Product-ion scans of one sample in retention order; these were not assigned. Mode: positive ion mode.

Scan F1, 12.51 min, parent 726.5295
Tall [> 33 %]: [337.2684, 361.2682]
Medium [8–33 %]: [585.5154, 338.2692, 339.2806, 362.2691, 364.2555, 589.5110, 390.2685, 279.2619]

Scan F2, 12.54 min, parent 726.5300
Tall [> 33 %]: [337.2682]
Medium [8–33 %]: [361.2672, 338.2725, 339.2842, 390.2715, 585.5127, 589.5098, 184.0688, 362.2693, 263.2338]

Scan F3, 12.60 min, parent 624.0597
Tall [> 33 %]: [622.0563]
Medium [8–33 %]: [540.0291]
Short [≤ 8 %]: [478.0092, 558.0399]

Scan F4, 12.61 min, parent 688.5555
Tall [> 33 %]: [325.2870, 311.2686, 184.0788, 339.3037, 364.2740, 121.1043, 312.2708]
Medium [8–33 %]: [547.5289, 279.2835, 326.2901]

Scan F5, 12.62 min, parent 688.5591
Tall [> 33 %]: [325.2881, 339.3065, 311.2711, 184.0821]
Medium [8–33 %]: [551.5377, 326.2937, 340.3068, 364.2784, 265.2631, 298.3172]

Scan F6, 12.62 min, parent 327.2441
Tall [> 33 %]: [327.2434]
Medium [8–33 %]: [186.2344, 256.2861, 169.1006, 133.1085, 149.1409, 257.2762, 50.9022, 150.0356, 240.2206]

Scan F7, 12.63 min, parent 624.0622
Tall [> 33 %]: [622.0593]
Medium [8–33 %]: [540.0314]
Short [≤ 8 %]: [478.0110, 558.0428]

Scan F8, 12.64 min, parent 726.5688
Tall [> 33 %]: [363.3025, 337.2864]
Medium [8–33 %]: [364.2735, 364.3060, 338.2891, 585.5417, 361.2871, 390.2916, 339.3009, 279.2770]

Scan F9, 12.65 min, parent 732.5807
Tall [> 33 %]: [184.0803]
Medium [8–33 %]: [339.3012, 392.3009, 589.5345]
Short [≤ 8 %]: [185.0828, 337.2837, 340.3024, 307.3069, 590.5420, 338.2978]

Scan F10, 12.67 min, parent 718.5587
Tall [> 33 %]: [184.0781, 577.5327, 578.5372]
Short [≤ 8 %]: [579.5402, 239.2434, 185.0835, 308.3004, 265.2590, 339.2978]

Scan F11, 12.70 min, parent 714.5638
Tall [> 33 %]: [184.0785, 577.5366]
Medium [8–33 %]: [337.2838, 338.2853, 265.2589, 308.3028, 185.0827]
Short [≤ 8 %]: [578.5408, 378.2879, 339.2975]

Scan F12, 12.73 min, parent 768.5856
Tall [> 33 %]: [184.0802]
Medium [8–33 %]: [627.5560, 341.3184, 628.5594, 629.5636]
Short [≤ 8 %]: [185.0818, 146.9875, 125.0054, 342.3232]

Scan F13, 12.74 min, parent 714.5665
Tall [> 33 %]: [577.5386, 184.0803, 337.2854]
Medium [8–33 %]: [338.2858, 339.3026, 135.1202, 308.3035, 185.0820, 378.2900]
Short [≤ 8 %]: [139.1172]

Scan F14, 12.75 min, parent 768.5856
Tall [> 33 %]: [184.0808, 627.5593]
Medium [8–33 %]: [341.3192, 628.5635, 146.9868]
Short [≤ 8 %]: [185.0845, 585.5080, 629.5613, 342.3226, 105.0719]

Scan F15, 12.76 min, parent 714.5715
Tall [> 33 %]: [577.5400, 184.0812, 337.2890]
Medium [8–33 %]: [239.2468, 338.2929, 135.1228, 339.3100]
Short [≤ 8 %]: [265.2631, 712.4667, 261.2328]

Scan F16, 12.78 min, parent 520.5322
Tall [> 33 %]: [264.2801]
Medium [8–33 %]: [265.2827, 282.2911, 283.2968, 252.2769]
Short [≤ 8 %]: [125.0046, 127.1181, 284.2924, 175.1584, 107.0142]

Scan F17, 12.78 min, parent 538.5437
Tall [> 33 %]: [264.2812]
Medium [8–33 %]: [282.2911, 265.2835, 252.2797]
Short [≤ 8 %]: [283.2952, 520.5330]

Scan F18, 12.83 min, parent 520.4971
Tall [> 33 %]: [264.2621]
Medium [8–33 %]: [265.2652, 282.2717, 252.2610]

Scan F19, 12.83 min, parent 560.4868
Tall [> 33 %]: [560.4894]
Medium [8–33 %]: [114.0908]
Short [≤ 8 %]: [177.9856, 181.0751, 123.1141, 293.8669, 241.7340, 225.1038, 312.2846, 513.8834]

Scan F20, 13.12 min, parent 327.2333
Tall [> 33 %]: [327.2342]
Medium [8–33 %]: [202.8700, 207.1278, 256.2732, 193.1221, 147.0866, 238.8737, 325.2121, 148.0898, 160.1134]

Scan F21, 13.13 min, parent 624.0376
Tall [> 33 %]: [622.0369]
Medium [8–33 %]: [540.0103]
Short [≤ 8 %]: [477.9944, 558.0232]

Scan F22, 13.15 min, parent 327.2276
Tall [> 33 %]: [327.2259]
Medium [8–33 %]: [165.1121, 325.2106, 256.2556, 201.1587, 107.0599, 207.1255, 115.0842, 220.8685, 185.0962]

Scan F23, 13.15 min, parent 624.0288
Tall [> 33 %]: [622.0247]
Medium [8–33 %]: [540.0013]
Short [≤ 8 %]: [477.9861, 558.0113]

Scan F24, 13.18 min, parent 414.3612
Tall [> 33 %]: [414.3621]
Medium [8–33 %]: [172.1127, 215.1767, 193.9332, 239.1411, 139.0551, 231.1343]
Short [≤ 8 %]: [184.0664, 63.0337, 299.2743]

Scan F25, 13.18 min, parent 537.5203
Tall [> 33 %]: [282.2714]
Medium [8–33 %]: [264.2614, 281.2863, 535.3067, 283.2750, 299.2985, 535.3546, 309.3190, 145.0462, 310.3075]

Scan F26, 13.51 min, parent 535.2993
Tall [> 33 %]: [535.2968]
Medium [8–33 %]: [449.1968, 365.1111, 121.0949, 488.3162, 207.0887, 443.0839, 128.0538, 487.8064, 255.1649]

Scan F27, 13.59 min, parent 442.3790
Tall [> 33 %]: [442.3802]
Medium [8–33 %]: [424.0609, 316.1446, 439.0285, 215.0286, 241.0695, 362.7130, 240.2585, 327.2135, 213.2310]

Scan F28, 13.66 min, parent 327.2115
Tall [> 33 %]: [327.2107]
Medium [8–33 %]: [325.1948, 186.2139, 166.0932, 124.0780, 224.8521, 119.0768, 289.1166, 185.0818, 221.0768]

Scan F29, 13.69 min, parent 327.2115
Tall [> 33 %]: [327.2112]
Medium [8–33 %]: [186.2131, 115.9889, 135.9767, 261.8965, 233.8876, 215.8805, 109.0569, 133.0926, 158.9679]

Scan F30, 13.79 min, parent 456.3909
Tall [> 33 %]: [456.3921]
Short [≤ 8 %]: [283.1040, 142.9900, 267.1127, 219.0119, 114.9439, 440.3669, 454.2646, 275.0882, 413.2409]

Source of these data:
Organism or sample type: Homo sapiens
MS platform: maXis
Method: organic extract, maXis
Material: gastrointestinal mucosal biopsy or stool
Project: Human dataset
